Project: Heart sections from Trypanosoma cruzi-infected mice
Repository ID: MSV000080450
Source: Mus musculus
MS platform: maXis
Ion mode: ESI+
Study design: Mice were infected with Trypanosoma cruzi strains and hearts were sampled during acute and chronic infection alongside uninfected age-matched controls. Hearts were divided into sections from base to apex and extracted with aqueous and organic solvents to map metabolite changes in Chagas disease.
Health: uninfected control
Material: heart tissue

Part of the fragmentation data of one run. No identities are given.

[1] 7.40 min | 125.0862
83.0601 100, 84.0583 58, 107.0575 24

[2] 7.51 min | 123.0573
78.0342 26, 80.0504 26, 81.0474 28, 83.0617 85, 97.0460 31, 105.0466 34, 107.0337 32, 107.0612 68, 123.0599 100

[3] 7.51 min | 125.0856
79.0392 23, 83.0627 100, 84.0438 26, 108.9515 16

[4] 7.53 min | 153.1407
86.0622 12, 111.0924 8, 121.0783 9, 124.0906 12, 125.1099 9, 153.1394 100

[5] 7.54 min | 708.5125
81.0724 7, 86.0977 9, 87.1029 9, 88.0511 9, 125.0029 11, 147.1170 9, 184.0754 40, 185.0800 10, 251.0487 34, 307.1186 11, 327.0786 66, 383.1420 65, 384.1491 8, 439.2017 53, 440.2167 9, 495.2681 100, 496.2707 20, 551.3257 29, 552.3284 14, 579.9803 17, 607.3932 36, 608.4000 15, 663.4524 22, 664.4569 7, 704.8135 9, 705.8154 10, 706.8018 8, 708.5203 13

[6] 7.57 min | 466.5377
85.1003 7, 95.0875 7, 120.0777 6, 190.9320 6, 224.1643 5, 258.1819 5, 270.3149 6, 375.9065 7, 440.3936 5, 449.4999 7, 450.5042 6, 454.4211 11, 455.3999 7, 466.5384 100

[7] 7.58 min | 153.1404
83.0597 5, 96.0714 29, 124.0853 32, 153.1397 100

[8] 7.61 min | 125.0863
83.0634 46, 84.0544 100, 95.0497 50, 109.0527 46, 123.0582 41, 125.0827 64

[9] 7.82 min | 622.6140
81.0719 5, 82.0671 24, 83.0857 4, 84.0948 3, 91.0566 4, 93.0720 3, 95.0855 4, 96.0852 8, 107.0895 4, 124.9989 4, 184.0760 41, 236.2408 3, 242.2840 3, 252.2672 8, 262.2540 7, 264.1956 4, 264.2708 100, 265.2722 21, 266.2831 12, 267.2863 4, 282.2794 13, 282.3173 7, 296.3285 5, 521.5813 3, 604.5999 5, 605.6268 3, 619.3860 4, 620.7105 4

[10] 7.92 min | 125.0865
83.0620 100, 84.0462 28, 84.0597 22, 107.0597 12, 125.0856 83

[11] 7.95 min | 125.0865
81.0535 19, 83.0622 85, 107.0618 18, 122.0984 17, 125.0842 100

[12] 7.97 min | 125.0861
82.9402 19, 83.0633 71, 84.0556 69, 97.0826 17, 107.0627 35, 110.9464 19, 125.0829 100

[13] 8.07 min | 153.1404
80.0514 7, 82.0550 5, 110.0729 10, 111.0601 3, 136.0566 8, 137.0458 6, 153.1399 100

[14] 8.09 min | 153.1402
84.0788 6, 125.1126 10, 153.1404 100

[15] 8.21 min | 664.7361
83.0853 4, 143.0154 4, 240.2736 4, 254.2832 21, 264.2688 12, 268.2999 4, 278.1024 4, 282.3195 28, 286.3088 7, 310.3465 4, 311.2955 4, 327.0844 5, 338.3853 4, 410.4749 8, 461.3875 4, 464.5217 9, 466.5381 4, 492.5534 11, 493.5523 8, 494.5735 5, 510.5618 100, 511.5687 30, 512.5663 7, 522.6053 5, 538.5988 10, 539.5869 4, 539.6215 4, 662.7540 32

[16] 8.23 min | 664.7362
83.0888 15, 85.0982 8, 184.0742 13, 240.2688 9, 254.2859 22, 255.2908 5, 258.2804 7, 264.2741 14, 265.2705 5, 270.3166 6, 282.3166 28, 283.3159 8, 286.3123 7, 327.0855 5, 338.3828 7, 439.2054 9, 464.5278 5, 492.5563 19, 493.5468 5, 494.2565 12, 494.5657 6, 510.5612 100, 511.5642 30, 520.5851 5, 534.6061 5, 538.5984 15, 564.6406 5, 662.7562 36

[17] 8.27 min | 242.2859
85.1014 19, 95.0076 19, 112.0404 21, 116.0626 19, 131.0289 19, 138.1286 19, 146.0412 12, 151.0288 18, 160.0991 20, 185.0818 20, 226.1403 19, 242.2833 100

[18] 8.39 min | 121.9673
79.0544 30, 80.0510 100, 83.0652 38, 96.0468 34, 98.9517 38, 121.9676 78

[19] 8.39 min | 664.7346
125.0033 5, 184.0758 7, 240.2702 5, 251.0498 4, 254.2862 19, 258.2796 3, 264.2671 5, 268.3027 6, 282.3156 22, 283.0051 3, 283.3198 4, 286.3094 9, 296.3382 5, 375.3917 4, 438.5037 4, 492.5440 10, 493.5482 5, 494.5629 4, 495.2687 4, 510.5609 100, 511.5600 36, 512.5663 5, 520.5809 4, 537.5729 3, 538.5891 8, 539.5977 5, 662.7547 61, 664.7390 5

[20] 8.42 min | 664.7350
85.0984 4, 86.0977 13, 184.0750 8, 240.2671 3, 242.2821 6, 252.2793 3, 254.2852 23, 258.2873 5, 264.2724 11, 265.2742 5, 268.3030 4, 280.7810 3, 282.3193 24, 283.3240 9, 286.3200 5, 300.3259 3, 439.2079 4, 464.5219 5, 468.5157 4, 492.5567 17, 494.5592 5, 510.5616 83, 511.5588 30, 512.5736 11, 538.6023 18, 539.5893 9, 661.4551 3, 662.7560 100

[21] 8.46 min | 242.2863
87.0073 8, 113.0157 10, 120.0517 8, 199.2245 10, 210.0088 5, 219.0401 3, 223.0896 12, 242.2851 100

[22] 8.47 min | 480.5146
81.0731 5, 93.0731 4, 132.0851 7, 138.1278 5, 166.9902 10, 184.0736 6, 211.1369 8, 236.1279 5, 254.2851 4, 256.2616 11, 257.2659 5, 268.3107 6, 299.1691 4, 310.3489 3, 383.1294 3, 419.2099 10, 464.4752 6, 477.4862 4, 478.4915 9, 478.5344 5, 480.5132 100

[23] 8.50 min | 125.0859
80.0470 20, 82.0656 18, 83.0629 100, 84.0580 51, 107.0620 19, 125.0854 72

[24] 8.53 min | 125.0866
79.0540 13, 80.0495 11, 83.0627 100, 84.0681 32, 96.0709 5, 107.0602 38, 108.0557 15, 110.0839 11, 125.0830 37

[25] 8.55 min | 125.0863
83.0599 100, 107.0603 38

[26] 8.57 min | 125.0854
80.0494 14, 83.0627 100, 84.0585 11, 107.0604 9, 110.0789 11

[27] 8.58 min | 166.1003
81.0443 8, 122.0599 12, 122.1028 8, 124.0882 100, 124.1119 13, 166.0990 16

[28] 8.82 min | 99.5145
74.9398 28, 76.4997 19, 95.6158 6, 96.1511 6, 97.0112 100, 97.5128 15

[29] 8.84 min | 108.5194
74.9983 25, 88.0054 34, 89.0035 29, 92.9505 35, 95.0045 12, 96.9737 18, 97.0124 81, 97.1009 18, 98.9491 12, 106.0163 100

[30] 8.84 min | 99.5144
74.9418 37, 88.0153 40, 92.9484 47, 96.9912 57, 97.0126 100

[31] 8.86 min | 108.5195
74.9398 14, 75.0065 13, 76.9343 7, 88.0067 15, 89.0038 12, 92.9496 29, 94.0143 12, 97.0113 70, 97.0871 6, 98.0085 25, 101.9487 6, 102.9578 32, 106.0156 100, 106.0412 17, 107.0106 16

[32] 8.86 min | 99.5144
88.0048 34, 92.9537 41, 97.0121 100, 98.0083 16

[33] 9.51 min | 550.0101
74.9360 19, 90.9496 24, 90.9984 20, 95.0114 19, 108.9598 14, 110.9569 12, 113.9671 13, 115.9635 34, 117.9616 23, 131.9807 13, 133.9716 100, 136.9641 15, 192.0449 12, 222.1807 14, 229.9280 13, 247.9341 34, 250.9165 23, 265.9433 16, 266.9273 15, 331.2247 19, 343.9026 13, 388.9407 14, 401.3618 13, 483.1904 12, 484.5405 16, 527.5112 21, 527.9905 17, 537.0071 20

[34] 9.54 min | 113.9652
90.9491 100, 100.9448 14, 108.9603 29, 113.9629 5

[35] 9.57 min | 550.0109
77.0037 16, 90.9504 35, 94.9475 16, 102.9476 20, 108.9633 18, 115.9624 88, 117.9597 15, 126.9713 17, 133.9721 58, 151.9791 15, 191.9846 23, 194.9684 16, 199.9807 18, 201.9688 16, 206.0434 25, 243.9435 31, 245.9375 27, 247.9370 100, 248.9018 24, 250.9143 40, 256.9643 23, 306.8441 23, 315.7430 17, 318.8293 18, 321.9245 23, 350.0640 23, 400.9354 21, 545.9348 20

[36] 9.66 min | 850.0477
106.9703 4, 149.9499 5, 161.0348 4, 172.0001 5, 175.9846 8, 182.9723 5, 234.9603 5, 236.9662 6, 243.9424 10, 245.9421 12, 246.9241 13, 248.9198 5, 271.9342 4, 299.9360 8, 320.9200 7, 359.9443 6, 431.9696 6, 480.0257 4, 543.9694 11, 563.9636 7, 583.9502 4, 604.9891 4, 631.5787 4, 675.9903 9, 706.4258 4, 807.9995 100, 809.0135 11, 850.0516 5

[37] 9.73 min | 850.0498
154.9988 7, 182.9702 5, 227.9283 8, 241.9595 5, 243.9457 11, 245.9398 36, 246.9203 9, 248.9175 9, 254.9693 4, 266.9295 8, 290.9522 4, 299.9310 10, 317.9456 4, 319.9302 14, 339.9336 5, 349.9592 4, 431.9400 6, 436.9398 6, 451.9582 4, 524.9463 4, 543.9576 9, 563.9640 12, 635.9730 7, 655.9698 7, 675.9838 20, 807.9976 100, 809.0070 13, 850.0536 12

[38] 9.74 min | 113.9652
89.9536 8, 90.9492 100, 100.9446 26, 108.9597 64

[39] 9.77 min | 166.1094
84.9614 100, 102.9731 26, 105.0721 6, 116.9662 8, 120.0799 6, 120.9857 10, 124.0890 5, 138.9905 11

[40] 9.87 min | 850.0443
95.0111 8, 160.9726 5, 173.9126 6, 175.9913 7, 177.9896 4, 212.9144 6, 243.9451 5, 245.9373 29, 247.9378 14, 267.9997 5, 277.9583 5, 299.9301 17, 320.9223 6, 329.9777 7, 359.9456 8, 368.8069 5, 391.9408 6, 418.7019 6, 451.9539 6, 543.9638 8, 556.7757 4, 562.9565 4, 563.9688 11, 675.9755 11, 676.0710 5, 676.9842 8, 807.9991 100, 809.0035 12

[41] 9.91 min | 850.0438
92.0314 5, 95.0099 14, 133.0060 5, 175.9908 12, 232.9234 8, 245.9464 12, 246.9236 18, 248.9156 6, 254.9712 7, 297.9298 8, 299.9333 6, 317.9393 7, 319.9292 6, 359.9476 13, 411.9397 7, 431.9520 10, 471.9607 6, 564.9698 9, 583.9857 10, 635.9596 7, 655.9660 9, 656.9931 9, 675.9819 28, 676.9771 6, 693.9920 7, 735.7856 6, 807.9949 100, 808.9985 22

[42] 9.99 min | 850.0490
101.9925 4, 149.9489 4, 151.0121 3, 153.0043 4, 175.9870 4, 178.0023 3, 182.9709 4, 233.9797 3, 243.9423 3, 245.9372 13, 246.9244 7, 247.9404 5, 266.9290 7, 299.9273 3, 317.9396 7, 319.9315 12, 337.9504 7, 339.9241 3, 357.9474 7, 369.9886 4, 436.9387 3, 451.9498 4, 563.9795 5, 635.9841 5, 675.9772 13, 694.0043 4, 808.0011 100, 809.0073 19

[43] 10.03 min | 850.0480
93.0118 3, 154.9967 4, 164.9580 6, 185.9500 10, 243.9285 4, 245.9391 25, 246.9187 9, 266.9279 7, 289.9609 4, 299.9219 9, 307.9310 4, 309.9772 4, 317.9357 11, 318.9344 5, 319.9381 7, 337.9469 4, 339.9412 4, 359.9517 9, 391.9254 4, 451.9520 6, 459.0156 3, 563.9612 7, 675.9808 7, 676.9747 4, 677.9745 4, 693.9974 3, 807.9996 100, 809.0104 15

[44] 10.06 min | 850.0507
106.9717 4, 125.9911 7, 135.1190 4, 175.9897 6, 210.9212 5, 212.9148 4, 222.9626 4, 235.9751 6, 236.9033 3, 243.9463 6, 245.9347 19, 246.9219 5, 248.9205 5, 266.9317 7, 299.9315 6, 319.9323 5, 320.9152 5, 339.9394 4, 359.9406 5, 471.9569 5, 563.9622 6, 655.9747 5, 675.9794 18, 808.0053 100, 809.0084 16, 809.0504 8, 810.0097 3, 850.0569 8

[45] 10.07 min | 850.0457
149.9532 5, 153.0063 5, 175.9867 12, 182.9713 11, 233.9854 6, 243.9364 7, 245.9009 6, 245.9392 20, 246.9301 6, 248.9147 8, 256.9613 12, 266.9295 5, 299.9268 5, 317.9390 10, 319.9299 12, 329.9770 11, 347.9987 5, 431.9505 9, 441.9815 6, 451.9513 5, 543.9554 14, 563.9626 9, 655.9814 6, 675.9819 14, 676.9780 6, 808.0017 100, 809.0092 16, 850.0483 6
